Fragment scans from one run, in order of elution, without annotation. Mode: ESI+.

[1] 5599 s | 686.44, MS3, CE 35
207.1767;522
281.4700;210
328.9379;139
360.6072;269
393.2126;878
437.2223;313
441.5490;644
442.4940;210
508.2202;316
510.5901;457
537.2028;607
650.4630;174
667.6545;999
668.4637;218

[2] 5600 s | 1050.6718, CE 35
366.2556;160
441.3875;110
479.2686;107
554.2676;113
592.2299;229
593.3275;127
667.3422;103
673.3020;252
685.4753;999
686.4229;683
691.2827;244
805.8306;106
891.4581;184
892.3628;199
919.4434;549
920.4358;344
1032.4529;736
1033.6112;701

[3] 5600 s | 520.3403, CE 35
184.0567;207
421.3552;10
502.4285;999

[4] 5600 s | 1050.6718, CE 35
480.3204;149
555.4828;136
593.3715;223
667.7347;108
668.5531;139
685.5846;685
686.4510;978
687.5641;695
692.4073;193
693.3878;135
892.5115;147
919.6471;208
920.4994;438
921.4287;325
1016.6572;161
1032.9849;172
1033.7717;554
1034.6952;999

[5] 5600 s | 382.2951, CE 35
119.9810;235
178.8840;10
245.0662;128
263.2670;153
284.2386;19
298.3500;48
316.7089;14
320.3134;31
336.3028;102
346.3803;41
364.3766;999

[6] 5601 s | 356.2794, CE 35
105.9819;492
120.0418;92
129.8428;24
132.1456;31
135.1352;51
149.1888;32
226.1201;23
233.0830;213
251.2630;238
269.1108;134
272.2822;85
300.2201;57
310.2611;295
314.2643;38
314.8699;45
320.3983;82
338.3079;999
339.3428;86

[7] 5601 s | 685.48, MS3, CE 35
229.0323;69
253.0873;113
342.4724;53
352.5667;68
394.9243;157
396.3742;86
423.2189;222
441.3950;999
455.2911;73
459.1661;109
507.8269;171
523.2464;89
526.2405;276
536.2625;202
550.1746;106
554.1598;568
649.6546;105
667.3966;169

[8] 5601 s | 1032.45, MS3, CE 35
591.5701;738
667.5746;999

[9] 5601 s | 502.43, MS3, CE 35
163.1380;23
245.1217;16
281.1599;23
307.3572;37
382.5870;28
431.2897;11
443.3157;999

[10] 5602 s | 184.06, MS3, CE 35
60.0120;314
86.0270;999
124.9300;388

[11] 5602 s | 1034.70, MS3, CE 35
354.5124;878
395.1730;364
442.8591;753
462.6970;644
480.4229;502
573.4834;585
576.1348;866
594.4213;631
669.4721;785
675.4980;645
679.6091;999
688.3889;774
779.2291;409
808.5049;212
1016.8784;283

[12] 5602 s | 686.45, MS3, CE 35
281.0738;134
281.6989;364
342.0941;271
360.0732;582
361.1648;344
383.5742;233
422.9938;271
441.7495;687
442.5361;274
455.9851;696
460.1920;200
509.2940;404
527.1635;794
536.9014;308
551.3283;999
554.0413;180
555.4174;852
573.4031;859

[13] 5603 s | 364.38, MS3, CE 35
135.9915;22
156.0203;111
159.1831;23
166.3623;56
217.3826;29
243.0089;32
245.1924;133
257.2269;90
261.7558;21
263.3238;77
274.1437;33
294.3758;22
318.3892;999
320.2732;319
328.3311;33
329.2146;25
336.4054;490
346.3449;199

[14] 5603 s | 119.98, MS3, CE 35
73.8827;474
86.7332;28
101.9875;999

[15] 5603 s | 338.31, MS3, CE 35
142.0550;91
148.9916;40
172.2063;23
210.1388;45
219.2660;78
220.3488;25
226.2144;23
235.9406;64
236.5842;33
254.2624;36
264.2948;32
267.9864;39
282.3697;61
292.2192;457
294.1041;32
308.3245;58
310.2469;999
320.4409;104

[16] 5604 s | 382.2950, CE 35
119.9767;253
164.9258;12
175.2124;16
189.1478;12
245.2867;154
263.2399;192
268.2786;11
284.0566;17
298.3737;43
320.2342;15
336.3492;191
338.3258;25
346.4055;71
364.3576;999

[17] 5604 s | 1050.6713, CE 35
441.3661;214
479.2589;128
555.2095;108
576.3145;180
668.7885;155
685.9155;572
686.5476;221
687.5544;999
689.3727;163
691.5787;228
807.6801;107
893.5535;229
920.3176;134
921.5018;734
1006.5366;186
1016.6238;181
1033.5308;282
1034.5985;403

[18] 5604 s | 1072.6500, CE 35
391.3124;62
463.3171;127
481.4922;48
594.4517;150
685.4578;42
707.5212;493
720.4806;38
730.5920;63
756.6444;211
828.5448;999
846.6141;80
904.6162;36
959.6271;420
974.6084;31
1000.8203;146
1044.9769;43
1053.8162;31
1054.7863;107

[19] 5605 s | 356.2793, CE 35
105.9865;554
107.1113;29
119.9834;24
140.8470;15
148.9703;120
212.8351;40
233.2095;95
237.0439;16
251.2773;196
269.0116;155
306.8871;25
310.1584;288
314.0256;19
315.0481;14
320.1183;44
332.7689;15
338.4148;999
339.2356;75

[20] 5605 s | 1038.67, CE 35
444.7255;159
461.3127;251
536.1581;270
546.1024;155
570.4794;186
584.6324;154
597.0057;182
679.4664;287
683.8700;270
691.6345;230
701.5391;436
711.0629;199
768.8772;190
794.3287;198
810.9248;286
847.8715;175
862.5361;243
1020.4343;999

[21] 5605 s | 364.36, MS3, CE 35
108.9327;23
149.7825;22
156.0065;95
161.1682;46
245.3766;42
250.3729;53
252.4075;24
254.2289;39
263.3247;283
266.3884;62
280.4140;78
291.2057;27
301.3798;32
318.4307;999
319.4775;24
320.4444;208
336.2755;587
346.3388;552

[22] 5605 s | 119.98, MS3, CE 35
73.8304;421
102.0300;999

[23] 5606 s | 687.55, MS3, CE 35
343.1115;105
396.0627;413
398.2239;155
413.3145;277
414.2288;431
440.3343;593
441.6001;884
442.4344;971
443.1479;999
509.1226;664
509.9326;353
516.4850;300
528.4976;577
555.6309;469
556.7923;312
574.6273;393
669.6185;200

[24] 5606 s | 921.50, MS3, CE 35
302.9931;557
546.9411;679
742.2552;257
790.4141;286
860.9665;883
876.6254;410
903.4564;999

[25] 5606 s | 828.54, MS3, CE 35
365.3430;18
391.2585;123
463.3350;505
481.4449;16
548.5120;15
574.4462;20
592.5156;26
660.1422;22
667.6181;140
685.5484;44
712.6327;30
713.7731;29
730.6285;119
739.5623;24
740.7577;54
756.6017;999
784.4998;89
810.6418;56

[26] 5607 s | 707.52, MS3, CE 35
264.9766;13
382.4188;92
391.5865;69
463.4308;999
481.4062;14
514.9884;94
543.0549;17
576.5295;60
594.4764;766
595.3915;43

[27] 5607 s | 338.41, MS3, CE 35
130.2363;62
141.9370;79
151.1494;44
163.1142;113
183.8830;74
212.3225;56
233.3755;57
234.3000;26
237.2684;50
266.3582;122
268.3305;78
274.7725;56
292.3708;999
296.1267;62
310.3864;588

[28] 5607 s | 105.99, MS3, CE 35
59.9764;999

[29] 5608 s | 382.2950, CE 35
119.9932;271
161.1721;14
163.2039;23
179.1283;25
245.1770;215
263.2629;192
284.2679;20
298.2353;70
318.3926;26
336.3086;153
338.3150;13
346.3589;76
364.3308;999

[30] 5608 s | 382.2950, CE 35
119.9150;251
120.9555;75
162.1747;16
176.1622;19
216.0443;13
246.2348;133
257.1027;21
263.1374;82
264.2927;163
298.3466;34
318.3926;18
329.3797;15
336.4043;48
337.3856;164
346.3559;28
347.3452;45
364.4041;375
365.3264;999

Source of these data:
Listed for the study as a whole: food metagenome, blank sample
MS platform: LTQ-FT (Thermo Fisher Scientific)
Sample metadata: organism: food metagenome; food: Natto
Dataset: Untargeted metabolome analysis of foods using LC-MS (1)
